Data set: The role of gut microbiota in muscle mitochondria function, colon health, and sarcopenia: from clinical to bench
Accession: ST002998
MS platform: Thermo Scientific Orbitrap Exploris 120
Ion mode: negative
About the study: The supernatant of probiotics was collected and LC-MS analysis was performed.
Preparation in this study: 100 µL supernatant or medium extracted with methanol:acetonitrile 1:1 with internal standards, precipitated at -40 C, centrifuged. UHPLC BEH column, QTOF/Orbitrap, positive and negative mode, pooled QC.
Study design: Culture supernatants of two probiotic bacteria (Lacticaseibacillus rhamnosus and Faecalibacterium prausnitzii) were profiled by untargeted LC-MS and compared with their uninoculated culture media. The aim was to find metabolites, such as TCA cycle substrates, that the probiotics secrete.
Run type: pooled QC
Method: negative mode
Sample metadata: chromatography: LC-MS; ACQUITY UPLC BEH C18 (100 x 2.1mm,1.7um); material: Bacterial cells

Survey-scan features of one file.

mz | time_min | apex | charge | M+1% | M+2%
229.1 | 0.23 | 1.5e7 | - | - | -
143.0 | 0.23 | 6.0e6 | - | - | -
265.1 | 0.24 | 5.0e7 | 1 | 12 | 5
293.2 | 0.24 | 1.5e7 | - | - | -
216.1 | 0.24 | 7.7e6 | - | - | -
215.1 | 0.24 | 6.9e6 | - | - | -
293.0 | 0.24 | 6.9e6 | - | - | -
187.0 | 0.26 | 9.3e8 | 1 | 7 | 1
186.0 | 0.26 | 2.3e8 | - | - | -
339.2 | 0.26 | 7.8e7 | 1 | 18 | 5
115.0 | 0.26 | 7.6e6 | - | - | -
259.1 | 0.26 | 4.0e6 | - | - | -
245.1 | 0.26 | 4.0e6 | - | - | -
114.0 | 0.26 | 2.6e6 | - | - | -
311.2 | 0.27 | 1.4e8 | 1 | 18 | -
325.2 | 0.27 | 1.1e8 | 1 | 20 | 4
297.1 | 0.27 | 5.6e7 | - | - | -
231.1 | 0.28 | 1.8e7 | 1 | 12 | -
309.0 | 0.28 | 9.1e6 | - | - | -
230.1 | 0.28 | 4.2e6 | - | - | -
239.1 | 0.29 | 1.4e8 | 1 | 14 | 10
165.0 | 0.29 | 1.0e8 | 1 | 9 | 7
223.0 | 0.29 | 9.0e7 | 1 | 12 | 9
313.1 | 0.29 | 8.0e7 | 1 | 22 | 14
217.1 | 0.29 | 3.3e7 | - | - | -
91.0 | 0.29 | 2.2e7 | - | - | -
149.0 | 0.29 | 1.1e7 | - | - | -
373.0 | 0.29 | 8.7e6 | 1 | 31 | -
127.0 | 0.30 | 8.0e6 | 1 | 16 | -
447.1 | 0.30 | 5.5e6 | 1 | 40 | 22
158.1 | 0.31 | 4.5e7 | 1 | 11 | -
203.0 | 0.31 | 5.4e6 | - | - | -
301.1 | 0.31 | 4.1e6 | - | - | -
83.0 | 0.31 | 3.4e6 | - | - | -
111.0 | 0.32 | 1.6e7 | - | - | -
137.0 | 0.32 | 4.5e6 | 1 | 8 | -
182.0 | 0.32 | 4.5e6 | - | - | -
194.0 | 0.32 | 2.8e6 | - | - | -
281.2 | 0.33 | 7.4e7 | 1 | 19 | -
255.2 | 0.33 | 4.9e7 | 1 | 17 | 2
283.3 | 0.33 | 3.3e7 | 1 | 19 | -
279.2 | 0.33 | 1.0e7 | 1 | 20 | -
129.1 | 0.33 | 9.1e6 | - | - | -
299.3 | 0.33 | 7.9e6 | 1 | 16 | -
121.0 | 0.33 | 7.9e6 | 1 | 9 | -
228.1 | 0.33 | 6.1e6 | - | - | -
253.2 | 0.33 | 5.9e6 | 1 | 13 | -
293.2 | 0.33 | 4.7e6 | 1 | 18 | -
199.2 | 0.33 | 3.2e6 | - | - | -
227.2 | 0.33 | 3.1e6 | - | - | -
157.1 | 0.34 | 7.1e6 | - | - | -
410.2 | 0.34 | 4.7e6 | 1 | 18 | -
171.1 | 0.34 | 2.8e6 | - | - | -
225.1 | 0.36 | 4.9e6 | 1 | 13 | -
147.0 | 0.36 | 3.2e6 | - | - | -
259.1 | 0.38 | 6.8e7 | 1 | 15 | -
221.0 | 0.38 | 4.8e6 | - | - | -
519.2 | 0.38 | 3.3e6 | 1 | 35 | -
182.0 | 0.41 | 4.8e6 | 1 | 10 | 6
87.0 | 0.41 | 3.7e6 | - | - | -
281.2 | 0.42 | 5.8e7 | 1 | 20 | -
124.0 | 0.42 | 3.0e6 | - | - | -
240.0 | 0.42 | 2.9e6 | - | - | -
255.2 | 0.43 | 6.1e7 | 1 | 18 | -
283.3 | 0.43 | 2.4e7 | 1 | 19 | -
387.3 | 0.43 | 1.2e7 | 1 | 24 | 11
181.1 | 0.43 | 1.0e7 | - | - | -
279.2 | 0.43 | 9.6e6 | 1 | 14 | -
413.3 | 0.43 | 8.7e6 | 1 | 23 | -
253.2 | 0.43 | 7.3e6 | 1 | 18 | -
151.0 | 0.43 | 7.1e6 | 1 | 16 | -
258.0 | 0.43 | 5.6e6 | - | - | -
415.3 | 0.43 | 5.6e6 | 1 | 26 | -
242.1 | 0.44 | 1.2e7 | 1 | 2 | -
199.2 | 0.44 | 9.9e6 | - | - | -
191.1 | 0.44 | 9.8e6 | 1 | 7 | -
227.2 | 0.44 | 6.0e6 | - | - | -
225.0 | 0.44 | 5.0e6 | - | - | -
198.2 | 0.44 | 4.5e6 | - | - | -
276.1 | 0.44 | 3.5e6 | - | - | -
189.0 | 0.44 | 3.2e6 | - | - | -
228.1 | 0.45 | 2.0e7 | 1 | 11 | -
171.1 | 0.45 | 1.3e7 | 1 | 12 | 7
184.1 | 0.45 | 8.1e6 | 1 | 10 | -
347.2 | 0.45 | 6.7e6 | - | - | -
108.0 | 0.45 | 5.7e6 | - | - | -
297.2 | 0.45 | 5.3e6 | 1 | 26 | -
287.1 | 0.45 | 3.8e6 | 1 | 13 | -
149.0 | 0.45 | 3.2e6 | - | - | -
299.3 | 0.47 | 3.0e7 | 1 | 21 | -
293.2 | 0.47 | 2.1e7 | 1 | 17 | 7
225.1 | 0.47 | 1.5e7 | 1 | 14 | 3
268.1 | 0.47 | 6.0e6 | - | - | -
309.1 | 0.47 | 5.0e6 | 1 | 20 | -
180.1 | 0.47 | 4.7e6 | - | - | -
95.0 | 0.47 | 3.4e6 | - | - | -
179.0 | 0.47 | 2.8e6 | - | - | -
259.1 | 0.48 | 3.5e8 | 1 | 14 | 2
129.1 | 0.48 | 5.2e7 | 1 | 6 | -
157.1 | 0.48 | 3.9e7 | 1 | 8 | -
519.2 | 0.48 | 2.9e7 | 1 | 32 | 7
275.1 | 0.48 | 1.6e7 | - | - | -
241.1 | 0.48 | 7.0e6 | - | - | -
161.0 | 0.48 | 5.2e6 | - | - | -
233.0 | 0.48 | 4.3e6 | - | - | -
535.3 | 0.48 | 3.9e6 | - | - | -
283.1 | 0.48 | 3.5e6 | - | - | -
319.1 | 0.48 | 2.9e6 | 1 | 16 | 8
143.1 | 0.49 | 4.8e6 | - | - | -
176.0 | 0.49 | 3.7e6 | - | - | -
214.1 | 0.49 | 3.4e6 | - | - | -
80.9 | 0.50 | 2.3e7 | - | - | -
203.1 | 0.50 | 5.3e6 | 1 | 13 | -
256.1 | 0.50 | 4.7e6 | - | - | -
213.1 | 0.50 | 4.5e6 | - | - | -
127.0 | 0.50 | 3.0e6 | - | - | -
175.0 | 0.50 | 2.8e6 | - | - | -
78.9 | 0.51 | 2.0e7 | - | - | -
348.1 | 0.51 | 3.5e6 | 1 | 22 | -
359.0 | 0.51 | 3.0e6 | - | - | -
357.0 | 0.51 | 2.9e6 | - | - | -
234.1 | 0.52 | 7.0e6 | 1 | 14 | -
190.1 | 0.52 | 4.0e6 | - | - | -
124.0 | 0.54 | 2.3e7 | - | - | -
242.1 | 0.54 | 6.6e6 | - | - | -
115.0 | 0.54 | 6.1e6 | - | - | -
153.1 | 0.54 | 5.3e6 | - | - | -
73.0 | 0.54 | 3.4e6 | - | - | -
169.1 | 0.55 | 4.6e7 | 1 | 10 | -
199.1 | 0.55 | 2.6e7 | - | - | -
125.0 | 0.55 | 1.1e7 | 1 | 4 | -
277.1 | 0.55 | 8.4e6 | - | - | -
286.1 | 0.55 | 3.5e6 | - | - | -
155.1 | 0.55 | 2.9e6 | - | - | -
200.1 | 0.57 | 2.1e7 | 1 | 11 | 9
156.1 | 0.57 | 1.0e7 | - | - | -
83.0 | 0.57 | 5.6e6 | - | - | -
313.2 | 0.57 | 5.0e6 | 1 | 20 | -
221.1 | 0.57 | 3.4e6 | - | - | -
187.1 | 0.57 | 2.8e6 | - | - | -
203.1 | 0.58 | 1.3e7 | 1 | 11 | -
195.0 | 0.58 | 8.3e6 | 1 | 10 | 12
233.1 | 0.59 | 1.0e7 | - | - | -
269.1 | 0.59 | 4.0e6 | 1 | 13 | -
161.0 | 0.60 | 2.0e7 | 1 | 7 | -
299.0 | 0.60 | 7.7e6 | 1 | 6 | -
325.1 | 0.60 | 5.8e6 | 1 | 20 | -
283.1 | 0.61 | 7.4e6 | 1 | 13 | 25
89.0 | 0.61 | 7.0e6 | 1 | 4 | -
315.3 | 0.61 | 5.8e6 | 1 | 21 | -
101.0 | 0.62 | 2.4e7 | 1 | 5 | -
238.1 | 0.62 | 1.3e7 | 1 | 11 | -
230.1 | 0.62 | 1.3e7 | - | - | -
71.0 | 0.62 | 6.2e6 | - | - | -
119.0 | 0.62 | 3.7e6 | 1 | 9 | -
299.2 | 0.62 | 3.3e6 | 1 | 15 | -
244.0 | 0.62 | 2.9e6 | - | - | -
111.0 | 0.63 | 1.8e8 | 1 | 4 | -
186.1 | 0.63 | 1.2e7 | - | - | -
115.1 | 0.63 | 6.0e6 | - | - | -
142.1 | 0.63 | 5.7e6 | - | - | -
245.0 | 0.63 | 3.9e6 | - | - | -
151.0 | 0.63 | 3.0e6 | - | - | -
248.1 | 0.63 | 2.6e6 | - | - | -
272.1 | 0.64 | 5.3e6 | 1 | 27 | -
165.1 | 0.65 | 1.3e8 | 1 | 19 | 1
226.1 | 0.66 | 9.2e7 | 1 | 10 | 2
241.1 | 0.66 | 8.2e6 | 1 | 22 | -
165.1 | 0.67 | 2.6e8 | 1 | 10 | 1
147.0 | 0.67 | 2.7e7 | 1 | 11 | 2
260.1 | 0.67 | 1.6e7 | 1 | 16 | -
219.1 | 0.67 | 1.5e7 | 1 | 12 | -
153.1 | 0.67 | 1.0e7 | - | - | -
129.0 | 0.67 | 1.0e7 | - | - | -
407.1 | 0.67 | 8.7e6 | 1 | 18 | -
183.1 | 0.67 | 8.4e6 | - | - | -
73.0 | 0.67 | 3.8e6 | - | - | -
85.0 | 0.67 | 3.7e6 | - | - | -
263.1 | 0.70 | 3.1e6 | - | - | -
240.1 | 0.71 | 4.5e7 | - | - | -
295.1 | 0.71 | 3.8e7 | 1 | 13 | 3
235.1 | 0.71 | 1.5e7 | 1 | 12 | -
334.1 | 0.71 | 6.4e6 | 1 | 15 | -
401.2 | 0.71 | 4.0e6 | 1 | 20 | 11
689.4 | 0.71 | 3.1e6 | 1 | 29 | 8
249.1 | 0.72 | 6.2e6 | 1 | 12 | -
274.1 | 0.72 | 4.0e6 | - | - | -
168.1 | 0.73 | 5.0e7 | 1 | 9 | -
150.1 | 0.73 | 5.6e6 | - | - | -
184.1 | 0.74 | 5.7e6 | - | - | -
162.1 | 0.75 | 4.7e6 | - | - | -
733.4 | 0.75 | 2.7e6 | 1 | 34 | 12
121.0 | 0.77 | 6.2e6 | - | - | -
227.1 | 0.77 | 3.0e6 | - | - | -
212.1 | 0.79 | 1.4e7 | 1 | 12 | 9
234.1 | 0.79 | 1.4e7 | - | - | -
244.1 | 0.79 | 1.1e7 | 1 | 10 | -
153.1 | 0.79 | 5.2e6 | - | - | -
215.1 | 0.79 | 3.9e6 | - | - | -
365.1 | 0.79 | 3.6e6 | 1 | 16 | -
182.1 | 0.79 | 2.7e6 | - | - | -
131.1 | 0.80 | 1.3e8 | 1 | 6 | -
233.1 | 0.80 | 1.0e7 | - | - | -
101.1 | 0.80 | 8.9e6 | 1 | 7 | -
272.1 | 0.80 | 5.2e6 | - | - | -
216.1 | 0.80 | 4.7e6 | - | - | -
321.1 | 0.82 | 2.8e6 | - | - | -
191.0 | 0.84 | 4.3e6 | - | - | -
241.1 | 0.84 | 2.9e6 | - | - | -
387.1 | 0.85 | 4.3e6 | 1 | 20 | -
271.1 | 0.86 | 1.0e7 | - | - | -
299.1 | 0.86 | 2.8e6 | - | - | -
210.1 | 0.90 | 1.7e7 | 1 | 10 | -
274.1 | 0.90 | 1.3e7 | 1 | 14 | -
87.0 | 0.95 | 6.3e8 | 1 | 3 | -
95.0 | 0.96 | 4.7e7 | - | - | -
201.0 | 0.97 | 2.9e6 | - | - | -
292.1 | 0.99 | 4.2e6 | - | - | -
321.1 | 1.01 | 5.6e6 | 1 | 19 | -
337.1 | 1.01 | 5.3e6 | 1 | 20 | -
127.1 | 1.03 | 2.9e6 | - | - | -
233.1 | 1.04 | 1.1e8 | 1 | 12 | 1
249.1 | 1.04 | 3.0e7 | 1 | 12 | -
197.0 | 1.04 | 8.8e6 | - | - | -
200.1 | 1.05 | 1.5e7 | - | - | -
283.1 | 1.05 | 3.7e6 | 1 | 17 | -
158.0 | 1.05 | 3.0e6 | - | - | -
166.1 | 1.05 | 2.7e6 | - | - | -
204.1 | 1.07 | 3.7e6 | - | - | -
281.1 | 1.08 | 2.7e6 | 1 | 11 | -
113.0 | 1.11 | 4.5e6 | - | - | -
126.0 | 1.12 | 2.0e7 | - | - | -
190.1 | 1.12 | 7.9e6 | - | - | -
218.1 | 1.12 | 3.1e6 | - | - | -
117.1 | 1.13 | 3.0e7 | 1 | 6 | -
170.0 | 1.13 | 2.8e7 | 1 | 7 | -
210.1 | 1.13 | 2.3e7 | 1 | 10 | -
147.0 | 1.23 | 1.9e7 | 1 | 6 | 10
161.0 | 1.24 | 1.0e7 | 1 | 7 | 4
235.1 | 1.24 | 3.9e6 | - | - | -
185.0 | 1.28 | 3.7e6 | - | - | -
134.0 | 1.29 | 3.3e7 | 1 | 5 | -
391.1 | 1.29 | 4.9e6 | 1 | 17 | -
276.1 | 1.29 | 3.1e6 | - | - | -
172.0 | 1.29 | 2.8e6 | - | - | -
279.0 | 1.32 | 4.2e8 | 1 | 10 | -
281.0 | 1.33 | 1.4e8 | 1 | 11 | -
243.1 | 1.33 | 6.1e7 | 1 | 10 | 1
312.1 | 1.33 | 1.1e7 | 1 | 14 | -
111.0 | 1.33 | 5.2e6 | - | - | -
314.1 | 1.33 | 3.9e6 | 1 | 16 | -
159.0 | 1.38 | 2.7e6 | - | - | -
199.0 | 1.39 | 3.2e6 | - | - | -
327.1 | 1.40 | 4.7e6 | 1 | 16 | 16
283.1 | 1.41 | 4.9e6 | 1 | 18 | -
303.1 | 1.44 | 5.7e7 | - | - | -
135.0 | 1.44 | 3.6e7 | 1 | 6 | -
171.0 | 1.44 | 9.3e6 | - | - | -
235.0 | 1.44 | 3.6e6 | - | - | -
173.0 | 1.44 | 3.1e6 | - | - | -
302.1 | 1.47 | 7.4e8 | 1 | 10 | 30
92.9 | 1.49 | 3.5e6 | - | - | -
159.0 | 1.51 | 7.7e6 | 1 | 6 | -
240.0 | 1.51 | 7.2e6 | 1 | 8 | -
238.0 | 1.51 | 3.0e6 | - | - | -
213.0 | 1.52 | 7.5e6 | - | - | -
299.1 | 1.52 | 6.3e6 | 1 | 11 | -
271.1 | 1.58 | 6.5e6 | - | - | -
185.0 | 1.64 | 1.9e7 | 1 | 9 | -
236.1 | 1.64 | 1.2e7 | 1 | 12 | -
365.9 | 1.64 | 2.7e6 | - | - | -
192.1 | 1.65 | 4.6e7 | 1 | 11 | 3
277.2 | 1.65 | 2.9e7 | 1 | 18 | 1
257.1 | 1.65 | 9.9e6 | 1 | 14 | -
285.1 | 1.65 | 5.8e6 | 1 | 11 | -
152.0 | 1.65 | 5.8e6 | 1 | 4 | -
243.1 | 1.65 | 4.9e6 | - | - | -
166.0 | 1.65 | 4.6e6 | 1 | 11 | -
188.1 | 1.65 | 3.9e6 | 1 | 14 | -
295.1 | 1.65 | 3.7e6 | 1 | 16 | 7
249.1 | 1.66 | 1.3e7 | 1 | 10 | 7
227.0 | 1.66 | 1.2e7 | 1 | 9 | -
241.1 | 1.66 | 9.8e6 | 1 | 11 | -
287.1 | 1.66 | 3.1e6 | - | - | -
202.1 | 1.67 | 1.8e7 | 1 | 9 | -
161.0 | 1.67 | 1.1e7 | - | - | -
75.0 | 1.67 | 7.1e6 | - | - | -
87.0 | 1.67 | 6.3e6 | - | - | -
133.1 | 1.68 | 6.5e7 | 1 | 6 | -
206.1 | 1.69 | 2.1e7 | 1 | 11 | -
269.1 | 1.70 | 2.0e7 | 1 | 12 | -
103.0 | 1.71 | 1.0e7 | 1 | 3 | -
159.0 | 1.71 | 9.2e6 | - | - | -
283.1 | 1.71 | 3.9e6 | 1 | 3 | -
196.1 | 1.71 | 3.8e6 | - | - | -
378.2 | 1.71 | 2.7e6 | 1 | 23 | -
233.1 | 1.72 | 5.9e7 | 1 | 12 | -
328.2 | 1.72 | 8.7e6 | 1 | 18 | 2
341.1 | 1.72 | 7.9e6 | 1 | 14 | 12
309.1 | 1.74 | 1.2e7 | 1 | 12 | 30
342.2 | 1.74 | 5.7e6 | 1 | 17 | 6
273.2 | 1.74 | 3.8e6 | - | - | -
220.1 | 1.75 | 4.5e6 | 1 | 15 | -
334.0 | 1.77 | 3.6e7 | 1 | 9 | 18
181.1 | 1.77 | 2.0e7 | - | - | -
140.0 | 1.77 | 3.7e6 | - | - | -
290.1 | 1.78 | 1.2e7 | 1 | 15 | -
326.1 | 1.78 | 9.4e6 | 1 | 14 | -
527.3 | 1.78 | 4.1e6 | 1 | 30 | 7
129.0 | 1.79 | 9.7e6 | - | - | -
422.2 | 1.80 | 5.4e6 | 1 | 43 | -
250.1 | 1.80 | 4.5e6 | 1 | 12 | -
259.1 | 1.80 | 2.7e6 | - | - | -
243.2 | 1.81 | 3.3e7 | 1 | 13 | -
158.1 | 1.81 | 3.0e7 | - | - | -
263.1 | 1.81 | 2.2e7 | 1 | 15 | 1
101.0 | 1.81 | 3.6e6 | - | - | -
192.0 | 1.82 | 4.1e7 | 1 | 6 | 5
261.1 | 1.82 | 3.0e7 | 1 | 11 | -
114.1 | 1.82 | 5.7e6 | - | - | -
182.0 | 1.82 | 4.5e6 | - | - | -
174.0 | 1.82 | 2.7e6 | - | - | -
215.0 | 1.86 | 1.5e7 | 1 | 6 | -
217.0 | 1.86 | 5.6e6 | - | - | -
178.1 | 1.86 | 5.2e6 | - | - | -
299.1 | 1.86 | 4.4e6 | 1 | 17 | -
113.0 | 1.86 | 3.7e6 | - | - | -
316.2 | 1.86 | 3.5e6 | 1 | 23 | -
388.2 | 1.87 | 1.2e7 | 1 | 23 | -
183.1 | 1.87 | 1.1e7 | - | - | -
179.1 | 1.87 | 6.6e6 | - | - | -
424.2 | 1.87 | 3.5e6 | 1 | 18 | 29
71.0 | 1.87 | 3.0e6 | - | - | -
231.1 | 1.88 | 4.5e6 | - | - | -
188.1 | 1.88 | 3.8e6 | - | - | -
176.0 | 1.89 | 6.3e6 | - | - | -
172.1 | 1.90 | 3.3e7 | 1 | 8 | -
226.1 | 1.90 | 8.1e6 | 1 | 10 | -
130.1 | 1.90 | 4.4e6 | - | - | -
328.2 | 1.90 | 4.2e6 | 1 | 19 | -
352.2 | 1.90 | 2.8e6 | 1 | 21 | -
357.1 | 1.90 | 2.7e6 | - | - | -
312.2 | 1.91 | 6.0e6 | 1 | 18 | -
159.0 | 1.93 | 6.3e6 | - | - | -
327.1 | 1.93 | 5.0e6 | - | - | -
89.0 | 1.94 | 3.3e7 | 1 | 4 | -
170.1 | 1.94 | 1.0e7 | 1 | 6 | -
354.2 | 1.94 | 9.3e6 | 1 | 18 | 3
229.2 | 1.96 | 3.6e7 | - | - | -
177.0 | 1.96 | 2.1e7 | - | - | -
190.1 | 1.96 | 1.3e7 | 1 | 8 | -
390.2 | 1.96 | 3.4e6 | 1 | 17 | -
388.2 | 1.98 | 3.6e6 | 1 | 28 | -
229.2 | 1.99 | 1.4e8 | 1 | 12 | 1
207.1 | 1.99 | 1.4e7 | 1 | 9 | -
98.0 | 1.99 | 1.1e7 | - | - | -
259.1 | 1.99 | 4.5e6 | - | - | -
459.3 | 1.99 | 4.0e6 | 1 | 24 | 23
372.2 | 2.00 | 3.4e6 | 1 | 18 | -
302.1 | 2.02 | 3.1e6 | - | - | -
170.1 | 2.03 | 4.9e6 | - | - | -
425.2 | 2.04 | 3.0e6 | 1 | 22 | 24
247.1 | 2.06 | 1.4e7 | 1 | 9 | -
354.2 | 2.06 | 1.0e7 | 1 | 19 | -
390.2 | 2.06 | 4.5e6 | 1 | 19 | -
159.0 | 2.09 | 3.9e6 | - | - | -
151.0 | 2.10 | 4.9e7 | 1 | 6 | -
190.0 | 2.10 | 3.6e6 | - | - | -
144.1 | 2.12 | 4.0e6 | 1 | 6 | 12
372.2 | 2.13 | 2.8e6 | 1 | 18 | -
267.1 | 2.16 | 2.5e7 | 1 | 11 | -
293.2 | 2.16 | 9.9e6 | 1 | 15 | 2
417.2 | 2.16 | 9.5e6 | 1 | 22 | 4
300.2 | 2.16 | 4.8e6 | 1 | 15 | -
344.2 | 2.17 | 3.9e6 | 1 | 18 | 2
425.3 | 2.18 | 3.3e6 | 1 | 24 | -
503.3 | 2.19 | 3.0e6 | 1 | 40 | 8
556.3 | 2.20 | 3.1e6 | 1 | 31 | -
275.1 | 2.21 | 2.7e7 | 1 | 15 | -
215.1 | 2.21 | 1.7e7 | 1 | 10 | -
551.2 | 2.21 | 5.1e6 | - | - | -
265.1 | 2.21 | 4.8e6 | 1 | 13 | -
616.3 | 2.21 | 4.3e6 | - | - | -
89.0 | 2.23 | 1.0e9 | - | - | -
340.2 | 2.23 | 1.9e7 | 1 | 19 | -
201.0 | 2.23 | 3.4e6 | - | - | -
376.2 | 2.23 | 3.2e6 | 1 | 17 | -
402.1 | 2.25 | 4.6e6 | 1 | 16 | -
409.2 | 2.25 | 4.2e6 | 1 | 24 | -
122.0 | 2.25 | 3.4e6 | - | - | -
89.0 | 2.27 | 1.4e9 | 1 | 3 | 1
187.0 | 2.27 | 1.2e8 | 1 | 7 | 1
186.0 | 2.27 | 3.2e7 | - | - | -
302.0 | 2.27 | 1.1e7 | - | - | -
489.3 | 2.27 | 8.5e6 | 1 | 26 | 5
213.1 | 2.27 | 5.5e6 | - | - | -
229.1 | 2.27 | 4.8e6 | - | - | -
87.0 | 2.27 | 3.7e6 | - | - | -
330.2 | 2.30 | 8.1e6 | 1 | 17 | -
286.2 | 2.30 | 3.6e6 | - | - | -
